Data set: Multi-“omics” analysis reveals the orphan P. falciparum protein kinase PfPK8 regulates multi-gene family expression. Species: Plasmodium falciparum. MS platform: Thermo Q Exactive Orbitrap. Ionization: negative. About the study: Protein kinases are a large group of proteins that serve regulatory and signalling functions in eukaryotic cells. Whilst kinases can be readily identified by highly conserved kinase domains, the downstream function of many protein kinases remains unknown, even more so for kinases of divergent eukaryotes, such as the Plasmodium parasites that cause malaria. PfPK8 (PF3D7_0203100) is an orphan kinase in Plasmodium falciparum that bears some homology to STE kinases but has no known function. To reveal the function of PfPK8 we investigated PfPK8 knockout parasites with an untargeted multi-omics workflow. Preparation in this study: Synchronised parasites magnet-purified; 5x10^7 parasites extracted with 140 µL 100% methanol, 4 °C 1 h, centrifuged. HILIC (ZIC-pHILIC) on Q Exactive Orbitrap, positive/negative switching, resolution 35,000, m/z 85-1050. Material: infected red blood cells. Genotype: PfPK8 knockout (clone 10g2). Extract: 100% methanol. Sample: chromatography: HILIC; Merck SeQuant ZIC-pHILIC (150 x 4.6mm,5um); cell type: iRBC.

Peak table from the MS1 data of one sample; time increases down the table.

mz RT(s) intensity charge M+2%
303.084 746 3.5e5 - -
112.993 746 2.9e5 - -
277.132 746 2.0e5 - -
263.134 746 1.8e5 - -
435.119 746 1.8e5 - -
597.387 746 1.2e5 - -
116.080 746 9.2e4 - -
168.836 746 8.0e4 - -
209.060 746 8.0e4 - -
298.116 746 7.9e4 - -
385.136 746 7.3e4 - -
177.040 746 6.0e4 - -
652.138 746 5.9e4 - -
120.046 746 5.9e4 - -
215.056 746 5.7e4 - -
138.875 746 5.1e4 - -
835.534 747 3.3e5 - -
631.248 747 3.2e5 1 7
96.963 747 3.1e5 - -
740.521 747 1.6e5 - -
423.208 747 1.5e5 1 -
437.224 747 1.3e5 - -
462.140 747 1.3e5 1 -
207.054 747 8.7e4 - -
436.230 747 8.4e4 - -
442.194 747 8.2e4 - -
406.210 747 5.7e4 - -
866.576 747 5.3e4 - -
258.182 748 2.3e5 1 -
243.099 748 1.7e5 - -
112.972 748 7.9e4 - -
887.567 748 6.7e4 - -
729.467 748 6.2e4 - -
215.103 748 5.9e4 - -
338.112 748 5.7e4 - -
263.117 748 5.4e4 - -
288.120 748 5.1e4 - -
242.115 749 3.7e5 1 -
572.080 749 2.1e5 1 -
154.046 749 1.4e5 - -
225.099 749 1.3e5 - -
846.502 749 7.7e4 - -
262.141 749 7.4e4 - -
254.089 749 6.6e4 - -
171.006 749 5.9e4 - -
282.121 749 5.1e4 - -
96.963 750 3.9e5 - -
861.550 750 2.8e5 - -
311.045 750 1.9e5 - -
471.215 750 1.8e5 2 -
289.104 750 1.2e5 - -
342.076 750 1.2e5 - -
293.128 750 1.1e5 - -
265.132 750 8.8e4 - -
313.042 750 7.2e4 - -
233.097 751 1.1e5 - -
303.139 751 1.1e5 - -
92.928 752 4.6e5 - -
352.092 752 1.5e5 - -
849.549 752 7.8e4 - -
95.954 752 7.2e4 - -
209.994 752 6.3e4 - -
273.073 752 5.3e4 - -
196.074 752 5.1e4 - -
205.075 752 5.1e4 - -
152.048 753 3.5e5 - -
388.019 753 8.3e4 - -
294.159 753 8.1e4 - -
317.118 753 7.3e4 - -
802.511 753 7.1e4 - -
445.699 753 7.0e4 2 -
221.154 753 6.1e4 - -
268.070 753 6.1e4 - -
211.992 753 5.7e4 - -
160.062 753 5.1e4 - -
134.895 754 2.9e5 - -
98.960 754 2.4e5 - -
836.539 754 2.2e5 - -
368.158 754 1.9e5 - -
169.098 754 1.8e5 - -
96.979 754 1.6e5 - -
112.999 754 1.5e5 - -
199.001 754 1.2e5 - -
249.137 754 8.1e4 - -
259.093 754 7.3e4 - -
110.899 755 1.5e5 - -
456.174 755 1.2e5 - -
673.482 755 9.2e4 - -
304.016 755 8.7e4 - -
701.514 755 8.5e4 - -
859.535 755 5.9e4 - -
357.088 755 5.6e4 - -
354.089 755 5.6e4 - -
494.189 756 4.3e5 1 -
316.115 756 3.9e5 - -
761.520 756 8.5e4 1 -
87.618 756 8.3e4 - -
737.488 756 5.8e4 - -
146.065 756 5.1e4 - -
366.037 757 9.9e4 - -
530.166 757 8.6e4 - -
774.536 757 7.9e4 - -
98.957 757 6.5e4 - -
134.047 757 6.2e4 - -
544.226 757 6.0e4 - -
112.993 758 5.1e5 - -
96.975 758 5.1e5 - -
165.040 758 4.5e5 - -
98.974 758 3.2e5 - -
99.970 758 1.2e5 - -
195.811 758 1.1e5 - -
197.808 758 1.1e5 - -
181.038 758 9.1e4 - -
146.046 758 8.5e4 - -
130.889 758 8.3e4 - -
134.943 758 7.6e4 - -
199.805 758 6.4e4 - -
295.050 758 5.9e4 - -
319.241 758 5.3e4 - -
528.237 759 2.9e5 - -
132.946 759 2.3e5 - -
347.059 759 1.8e5 - -
154.062 759 1.2e5 - -
417.162 759 5.5e4 - -
337.044 760 5.3e4 - -
769.558 760 5.3e4 - -
248.054 760 3.4e5 - -
98.960 760 2.4e5 - -
357.026 760 1.7e5 - -
321.009 760 1.4e5 - -
195.976 760 8.6e4 - -
142.973 760 8.1e4 - -
128.892 760 7.6e4 - -
230.086 760 6.9e4 - -
150.033 761 2.7e5 - -
108.902 761 1.9e5 - -
321.098 761 1.3e5 - -
140.976 761 9.4e4 - -
209.976 761 6.1e4 - -
368.076 761 5.7e4 - -
144.870 761 5.3e4 - -
161.057 762 4.4e5 - -
113.002 762 1.0e5 - -
379.008 762 1.0e5 - -
100.971 762 8.2e4 - -
125.036 762 8.1e4 - -
96.982 762 8.1e4 - -
197.033 762 7.1e4 - -
291.209 762 6.4e4 - -
399.026 762 5.3e4 - -
134.865 763 4.3e5 - -
98.973 763 3.0e5 - -
459.119 763 8.6e4 - -
207.979 763 8.0e4 - -
278.164 763 6.6e4 - -
95.954 763 6.5e4 - -
381.005 763 5.3e4 - -
813.548 763 5.1e4 - -
320.092 764 3.9e5 - -
152.030 764 1.1e5 - -
837.544 764 8.5e4 - -
248.033 764 7.0e4 - -
193.050 764 6.8e4 - -
359.023 764 5.7e4 - -
96.977 765 4.2e5 - -
528.738 765 1.9e5 2 -
862.553 765 1.8e5 - -
112.999 765 1.7e5 - -
321.089 765 1.6e5 - -
96.922 765 1.2e5 - -
112.970 765 1.2e5 - -
325.184 765 7.6e4 - -
150.887 765 7.0e4 - -
201.088 766 4.7e5 - -
374.132 766 1.7e5 - -
196.065 766 1.4e5 - -
237.062 766 7.8e4 - -
347.103 767 1.4e5 - -
698.079 767 1.1e5 - -
158.082 767 1.0e5 - -
273.121 767 9.8e4 - -
741.525 767 7.6e4 - -
358.125 767 7.3e4 - -
529.190 767 6.1e4 - -
152.884 767 5.9e4 - -
119.035 767 5.9e4 - -
112.996 768 4.3e5 - -
325.074 768 1.5e5 - -
774.478 768 6.9e4 - -
361.092 768 5.6e4 - -
112.979 769 5.0e5 - -
96.964 769 2.7e5 - -
650.139 769 1.5e5 1 -
377.114 769 1.0e5 - -
279.129 769 6.7e4 - -
187.038 769 5.4e4 - -
98.973 770 2.5e5 - -
160.842 770 1.5e5 - -
631.396 770 5.7e4 - -
218.040 771 3.4e5 - -
